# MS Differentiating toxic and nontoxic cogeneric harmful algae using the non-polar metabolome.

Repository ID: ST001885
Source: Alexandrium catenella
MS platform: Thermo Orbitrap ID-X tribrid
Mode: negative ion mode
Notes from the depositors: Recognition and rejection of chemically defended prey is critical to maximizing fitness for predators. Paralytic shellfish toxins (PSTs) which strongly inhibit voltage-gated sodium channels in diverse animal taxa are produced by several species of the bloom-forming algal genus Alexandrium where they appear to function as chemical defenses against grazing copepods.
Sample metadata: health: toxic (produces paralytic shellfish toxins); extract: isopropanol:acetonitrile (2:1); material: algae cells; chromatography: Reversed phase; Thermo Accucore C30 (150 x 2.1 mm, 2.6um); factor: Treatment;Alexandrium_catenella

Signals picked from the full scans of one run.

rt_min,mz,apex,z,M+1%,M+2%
2.98,1555.949,1.2e5,1,120,-
2.98,467.448,1.2e5,-,-,-
2.98,873.709,1.1e5,-,-,-
2.98,465.018,9.8e4,-,-,-
2.99,856.485,4.1e5,1,42,-
2.99,611.500,1.8e5,-,-,-
2.99,1701.983,1.3e5,1,83,63
2.99,951.479,1.1e5,-,-,-
3.00,301.217,1.8e5,-,-,-
3.00,1587.984,1.8e5,1,99,-
3.00,881.508,1.2e5,-,-,-
3.00,826.291,1.1e5,-,-,-
3.01,618.458,3.8e5,1,31,-
3.01,346.177,2.5e5,-,-,-
3.01,644.474,2.3e5,-,-,-
3.01,865.492,1.9e5,-,-,-
3.01,1631.981,1.8e5,1,107,-
3.01,535.474,1.7e5,1,48,-
3.01,832.616,1.7e5,-,-,-
3.01,846.461,1.3e5,-,-,-
3.02,173.435,3.3e5,-,-,-
3.02,1018.640,3.1e5,-,-,-
3.02,793.490,2.7e5,1,44,-
3.02,828.518,1.8e5,1,73,-
3.02,741.495,1.3e5,-,-,-
3.02,796.559,1.1e5,-,-,-
3.02,170.833,1.1e5,-,-,-
3.02,553.483,1.1e5,-,-,-
3.02,367.264,9.8e4,-,-,-
3.02,1005.502,2.2e5,1,61,-
3.02,941.517,2.1e5,-,-,-
3.02,861.593,1.5e5,1,66,-
3.02,813.469,1.2e5,-,-,-
3.02,714.516,1.0e5,-,-,-
3.03,773.500,4.2e5,1,60,-
3.03,1771.115,4.1e5,1,140,76
3.03,1398.959,2.9e5,1,100,-
3.03,1675.975,2.4e5,1,92,70
3.03,201.802,2.1e5,-,-,-
3.03,702.444,1.8e5,-,-,-
3.03,851.495,1.8e5,1,46,-
3.03,517.267,1.7e5,-,-,-
3.03,231.932,1.4e5,-,-,-
3.03,1606.968,1.1e5,-,-,-
3.04,1051.255,3.4e5,1,29,-
3.04,1869.133,2.3e5,1,109,75
3.04,1475.912,1.9e5,1,88,-
3.04,1342.921,1.7e5,-,-,-
3.04,643.388,1.3e5,-,-,-
3.04,1908.235,1.2e5,-,-,-
3.05,1005.580,5.9e5,1,62,21
3.05,805.439,3.2e5,1,28,-
3.05,1669.071,3.1e5,1,162,63
3.05,1019.643,1.8e5,1,64,-
3.05,1044.603,1.6e5,1,89,-
3.05,539.481,1.3e5,-,-,-
3.05,691.470,1.1e5,-,-,-
3.05,1536.080,1.1e5,-,-,-
3.06,966.588,1.6e5,1,40,-
3.06,765.480,1.0e5,-,-,-
3.06,1262.913,9.9e4,-,-,-
3.07,842.563,2.1e5,-,-,-
3.07,764.436,1.6e5,-,-,-
3.07,785.485,1.2e5,-,-,-
3.07,837.585,1.2e5,-,-,-
3.07,672.449,1.0e5,-,-,-
3.07,823.570,9.4e4,-,-,-
3.08,802.548,2.6e5,1,44,-
3.08,926.658,2.1e5,1,62,-
3.08,832.513,1.7e5,-,-,-
3.08,727.455,1.5e5,-,-,-
3.08,1312.910,1.4e5,-,-,-
3.08,1570.044,1.3e5,-,-,-
3.08,459.327,1.3e5,-,-,-
3.08,358.994,1.2e5,-,-,-
3.08,814.530,1.1e5,1,65,-
3.08,351.008,9.9e4,-,-,-
3.08,673.409,9.8e4,-,-,-
3.09,648.484,5.3e5,1,36,-
3.09,383.189,3.7e5,-,-,-
3.09,704.496,3.4e5,1,36,-
3.09,753.471,2.0e5,-,-,-
3.09,779.487,2.0e5,-,-,-
3.09,461.307,1.5e5,-,-,-
3.09,982.663,1.5e5,1,68,-
3.09,291.008,1.4e5,-,-,-
3.09,502.355,1.4e5,-,-,-
3.09,479.091,1.3e5,-,-,-
3.09,725.439,1.3e5,-,-,-
3.09,632.489,1.1e5,-,-,-
3.09,469.030,1.1e5,-,-,-
3.09,479.448,1.0e5,-,-,-
3.09,1362.907,1.0e5,-,-,-
3.09,241.011,9.8e4,-,-,-
3.10,283.265,3.6e5,-,-,-
3.10,1578.131,2.8e5,1,120,66
3.10,795.504,1.4e5,-,-,-
3.10,323.013,1.4e5,-,-,-
3.11,1543.056,4.6e5,1,84,64
3.11,1708.173,2.6e5,1,160,96
3.11,834.483,1.6e5,-,-,-
3.11,850.568,1.3e5,1,59,-
3.11,736.514,1.2e5,-,-,-
3.11,848.502,1.0e5,-,-,-
3.12,669.404,4.0e5,1,45,-
3.12,866.556,4.0e5,1,50,25
3.12,944.572,3.2e5,1,39,21
3.12,760.454,3.0e5,-,-,-
3.12,1401.979,1.7e5,-,-,-
3.12,636.521,1.6e5,1,38,-
3.12,368.999,1.5e5,-,-,-
3.12,655.421,1.4e5,-,-,-
3.12,674.429,1.2e5,-,-,-
3.12,471.400,1.1e5,-,-,-
3.12,896.517,1.1e5,-,-,-
3.12,537.465,1.1e5,-,-,-
3.12,970.527,1.0e5,-,-,-
3.13,708.542,1.4e5,-,-,-
3.13,846.504,1.1e5,-,-,-
3.13,644.474,1.6e5,-,-,-
3.13,795.505,1.5e5,1,63,-
3.13,703.456,9.9e4,-,-,-
3.13,569.022,9.7e4,-,-,-
3.13,991.502,9.6e4,-,-,-
3.14,593.406,5.8e5,1,40,-
3.14,740.458,4.3e5,-,-,-
3.14,788.486,3.8e5,-,-,-
3.14,853.511,3.2e5,1,66,22
3.14,955.489,3.0e5,1,58,30
3.14,700.492,2.6e5,1,48,-
3.14,1253.773,2.5e5,1,106,50
3.14,538.376,1.7e5,-,-,-
3.14,776.486,1.3e5,-,-,-
3.14,847.499,1.3e5,-,-,-
3.14,717.495,1.2e5,-,-,-
3.15,690.467,6.2e5,-,-,-
3.15,696.542,5.7e5,1,45,-
3.15,455.354,2.5e5,1,33,-
3.15,776.553,2.2e5,1,55,-
3.15,1609.997,2.0e5,1,100,-
3.15,1482.001,1.5e5,-,-,-
3.15,615.462,1.3e5,-,-,-
3.15,969.524,1.3e5,-,-,-
3.15,933.498,1.2e5,-,-,-
3.15,1646.074,1.2e5,-,-,-
3.15,744.460,1.2e5,-,-,-
3.15,858.501,1.0e5,-,-,-
3.16,789.495,4.8e5,-,-,-
3.16,673.468,3.9e5,1,53,-
3.16,1559.980,2.8e5,1,85,60
3.16,663.448,2.3e5,1,48,-
3.16,1595.055,1.6e5,1,114,-
3.16,593.515,1.5e5,-,-,-
3.16,699.459,1.0e5,-,-,-
3.16,1004.568,1.0e5,-,-,-
3.16,987.549,9.5e4,-,-,-
3.17,409.311,5.7e5,1,28,-
3.17,769.464,4.7e5,1,53,-
3.17,1055.596,4.6e5,1,52,25
3.17,939.530,4.2e5,1,49,-
3.17,1253.824,4.2e5,1,80,38
3.17,680.511,3.2e5,1,45,-
3.17,861.548,2.7e5,1,39,-
3.17,881.470,2.3e5,-,-,-
3.17,598.432,1.7e5,-,-,-
3.17,603.405,1.6e5,-,-,-
3.17,1413.695,1.5e5,1,64,-
3.17,609.390,1.4e5,-,-,-
3.17,686.477,1.4e5,-,-,-
3.17,741.472,1.2e5,1,53,-
3.17,986.522,1.2e5,-,-,-
3.17,985.519,1.2e5,-,-,-
3.17,619.019,1.0e5,-,-,-
3.17,761.406,9.9e4,-,-,-
3.18,955.564,3.5e5,1,60,-
3.18,635.464,3.3e5,1,40,-
3.18,595.411,3.3e5,1,34,-
3.18,299.099,3.2e5,-,-,-
3.18,863.499,3.1e5,1,54,-
3.18,879.503,3.0e5,1,53,23
3.18,345.104,2.0e5,-,-,-
3.18,293.176,2.0e5,-,-,-
3.18,639.382,1.9e5,1,43,-
3.18,1009.588,1.9e5,1,65,-
3.18,1527.942,1.8e5,1,76,-
3.18,1212.917,1.8e5,-,-,-
3.18,950.529,1.7e5,1,60,-
3.18,665.463,1.5e5,-,-,-
3.18,577.483,1.4e5,-,-,-
3.18,1577.957,1.3e5,-,-,-
3.18,728.459,1.3e5,-,-,-
3.18,741.495,1.3e5,1,39,-
3.18,369.301,1.3e5,-,-,-
3.18,1030.567,1.3e5,-,-,-
3.18,1117.617,1.2e5,1,75,-
3.18,427.391,1.2e5,-,-,-
3.18,933.538,1.1e5,-,-,-
3.18,978.632,1.0e5,1,92,-
3.18,597.427,1.0e5,-,-,-
3.18,473.005,9.7e4,-,-,-
3.19,1143.633,5.2e5,1,69,17
3.19,666.495,4.9e5,1,39,-
3.19,831.455,4.3e5,1,52,-
3.19,711.505,3.2e5,1,52,-
3.19,807.482,2.2e5,1,56,-
3.19,485.433,2.1e5,-,-,-
3.19,1535.982,1.9e5,-,-,-
3.19,887.532,1.8e5,1,58,-
3.19,231.932,1.8e5,-,-,-
3.19,662.500,1.8e5,-,-,-
3.19,791.498,1.2e5,-,-,-
3.20,574.450,3.4e5,1,34,-
3.20,885.499,3.1e5,1,54,-
3.20,595.022,1.0e5,-,-,-
3.21,877.216,4.4e5,1,70,55
3.21,1689.109,2.0e5,1,120,75
3.21,1521.009,1.2e5,1,122,-
3.22,1635.064,3.4e5,1,110,75
3.22,685.443,1.8e5,1,45,-
3.22,308.998,1.3e5,-,-,-
3.22,856.571,1.3e5,-,-,-
3.23,1065.271,2.4e5,1,44,-
3.23,691.479,1.1e5,-,-,-
3.24,459.327,2.2e5,1,38,-
3.24,837.516,1.6e5,1,57,-
3.24,565.519,1.5e5,1,52,-
3.24,704.451,9.9e4,-,-,-
3.24,1856.182,9.7e4,1,94,77
3.25,772.558,2.1e5,1,34,-
3.25,1803.161,1.6e5,-,-,-
3.25,818.496,3.9e5,1,41,-
3.25,1490.075,2.6e5,1,95,45
3.25,743.510,2.2e5,1,49,-
3.26,625.516,2.8e5,1,40,-
3.26,756.540,1.5e5,1,52,-
3.26,856.560,1.5e5,-,-,-
3.26,756.519,9.6e4,-,-,-
3.27,1390.043,4.0e5,1,90,49
3.27,878.601,1.2e5,-,-,-
3.27,822.573,9.4e4,-,-,-
3.28,1657.120,1.4e5,1,67,-
3.28,711.484,1.2e5,-,-,-
3.29,790.548,5.4e5,1,47,-
3.29,756.529,2.0e5,1,39,28
3.29,809.963,1.6e5,-,-,-
3.29,823.245,1.6e5,-,-,-
3.29,1578.101,1.2e5,1,79,-
3.29,609.427,1.1e5,-,-,-
3.29,1416.040,9.9e4,1,89,-
3.30,756.542,2.8e5,1,49,20
3.30,688.456,9.9e4,-,-,-
3.31,760.558,1.6e5,1,66,-
3.32,1488.099,1.4e5,-,-,-
3.32,1765.951,1.3e5,-,-,-
3.32,1422.994,1.3e5,1,80,-
3.32,1656.117,1.2e5,-,-,-
3.33,1561.050,1.2e5,1,93,-
3.33,803.543,1.2e5,1,63,-
3.34,849.548,3.9e5,1,47,-
3.34,634.505,1.8e5,1,46,-
3.34,623.464,1.7e5,1,46,-
3.34,934.627,1.6e5,1,62,-
3.34,1694.127,1.3e5,1,98,-
3.34,1151.741,1.3e5,1,60,-
3.34,455.014,1.1e5,-,-,-
3.34,695.434,1.0e5,-,-,-
3.35,717.471,6.3e5,-,-,-
3.35,646.490,5.1e5,1,39,-
3.35,843.527,4.5e5,1,55,-
3.35,756.542,1.1e5,-,-,-
3.35,860.590,1.0e5,-,-,-
3.35,544.366,9.9e4,-,-,-
3.35,569.022,9.6e4,-,-,-
3.36,625.422,4.8e5,1,36,-
3.36,767.496,4.8e5,1,53,17
3.36,748.498,2.5e5,-,-,-
3.36,890.600,1.2e5,1,84,-
3.37,670.482,3.2e5,1,38,-
3.37,985.519,2.1e5,1,74,-
3.37,734.498,1.2e5,-,-,-
3.37,487.020,1.1e5,-,-,-
3.37,276.992,1.0e5,-,-,-
3.37,373.010,1.8e5,-,-,-
3.37,1559.066,1.6e5,1,110,81
3.37,337.029,1.1e5,-,-,-
3.37,505.011,9.8e4,-,-,-
3.37,383.014,9.6e4,-,-,-
3.38,1001.514,3.9e5,1,62,-
3.38,643.479,3.3e5,1,41,-
3.38,515.426,1.4e5,-,-,-
3.38,691.479,1.2e5,-,-,-
3.38,226.995,1.2e5,-,-,-
3.38,731.464,1.1e5,1,60,-
3.38,1095.633,9.5e4,-,-,-
3.39,855.488,5.2e5,1,60,11
3.39,1183.909,5.1e5,1,81,32
3.39,718.466,4.0e5,1,43,-
3.39,568.494,2.5e5,-,-,-
3.39,822.529,1.8e5,1,56,-
3.39,847.569,1.5e5,1,65,-
3.39,1576.008,1.3e5,1,92,-
3.39,192.989,1.2e5,-,-,-
3.39,623.435,1.2e5,-,-,-
3.39,1010.591,1.2e5,-,-,-
3.39,909.556,1.1e5,-,-,-
3.40,458.397,4.2e5,1,26,-
3.40,687.469,3.9e5,1,46,70
3.40,159.975,3.2e5,-,-,-
3.40,579.416,2.0e5,-,-,-
3.40,800.486,2.0e5,1,44,-
3.40,291.008,1.8e5,-,-,-
3.40,693.495,1.7e5,1,38,-
3.40,639.438,1.6e5,-,-,-
3.40,831.538,1.5e5,1,51,-
3.40,156.981,1.5e5,-,-,-
3.40,580.420,1.3e5,-,-,-
3.40,437.023,1.2e5,-,-,-
3.40,1624.051,1.1e5,1,87,-
3.40,861.586,1.1e5,-,-,-
3.40,204.989,1.1e5,-,-,-
3.40,790.524,1.0e5,1,58,-
3.40,673.468,1.0e5,-,-,-
3.40,273.017,9.7e4,-,-,-
3.40,250.995,9.4e4,-,-,-
3.41,651.484,4.9e5,1,49,-
3.41,1006.578,3.3e5,1,60,-
3.41,971.554,3.1e5,1,80,21
3.41,993.664,2.1e5,1,75,-
3.41,293.176,2.1e5,-,-,-
3.41,798.574,1.8e5,-,-,-
3.41,965.565,1.7e5,1,59,-
3.41,259.002,1.6e5,-,-,-
3.41,590.446,1.5e5,-,-,-
3.41,725.500,1.3e5,-,-,-
3.41,824.590,1.3e5,-,-,-
3.41,773.500,1.2e5,-,-,-
3.41,871.519,1.2e5,-,-,-
3.41,845.553,1.1e5,-,-,-
3.41,811.465,1.0e5,-,-,-
3.42,509.395,6.3e5,1,27,-
3.42,949.534,4.7e5,1,65,26
3.42,792.563,4.4e5,1,52,-
3.42,595.505,2.9e5,1,52,-
3.42,1009.588,2.2e5,-,-,-
3.42,533.389,1.6e5,-,-,-
3.42,391.001,1.3e5,-,-,-
3.42,683.521,1.3e5,-,-,-
3.42,345.104,1.2e5,-,-,-
3.42,551.034,1.2e5,-,-,-
3.42,909.538,1.1e5,-,-,-
3.42,519.027,1.1e5,-,-,-
3.42,565.520,1.0e5,1,56,-
3.42,180.989,1.0e5,-,-,-
3.42,417.017,1.0e5,-,-,-
3.43,507.479,5.9e5,1,32,-
3.43,639.531,5.0e5,1,58,-
3.43,1283.701,4.5e5,1,81,38
3.43,878.600,3.4e5,1,61,-
3.43,654.487,2.8e5,-,-,-
3.43,732.503,2.1e5,1,41,-
3.43,846.528,1.8e5,1,59,-
3.43,355.019,1.6e5,-,-,-
3.43,982.663,1.5e5,1,72,-
3.43,387.026,1.5e5,-,-,-
3.43,308.998,1.4e5,-,-,-
3.43,1193.719,1.3e5,1,89,-
3.43,614.445,1.2e5,-,-,-
3.43,956.596,1.2e5,-,-,-
3.43,618.510,1.1e5,-,-,-
3.43,744.482,1.1e5,-,-,-
3.43,194.989,9.7e4,-,-,-
3.43,447.027,9.7e4,-,-,-
3.43,241.011,9.7e4,-,-,-
3.43,509.495,9.5e4,-,-,-
3.44,537.490,2.1e5,1,37,-
3.44,792.527,1.8e5,1,78,-
3.44,769.562,1.7e5,1,60,-
3.44,822.537,1.2e5,-,-,-
3.44,162.982,1.0e5,-,-,-
3.44,431.016,9.7e4,-,-,-
3.44,961.530,9.5e4,-,-,-
3.44,300.992,9.4e4,-,-,-
3.45,195.811,5.6e5,-,-,-
3.45,813.516,4.4e5,1,53,-
3.45,821.554,2.7e5,-,-,-
3.45,819.538,2.6e5,1,73,-
3.46,199.805,3.3e5,-,-,-
3.46,231.932,2.0e5,-,-,-
3.47,834.474,5.0e5,-,-,-
3.47,1161.892,3.9e5,1,90,26
3.47,1385.000,1.2e5,-,-,-
3.47,868.595,1.1e5,-,-,-
3.48,1614.028,2.9e5,1,59,47
3.48,860.612,2.0e5,-,-,-
3.48,812.485,1.4e5,-,-,-
3.48,760.514,1.1e5,-,-,-
3.49,173.435,3.7e5,-,-,-
3.49,869.516,3.2e5,1,45,-
3.49,759.491,2.9e5,-,-,-
3.49,835.569,2.8e5,1,68,-
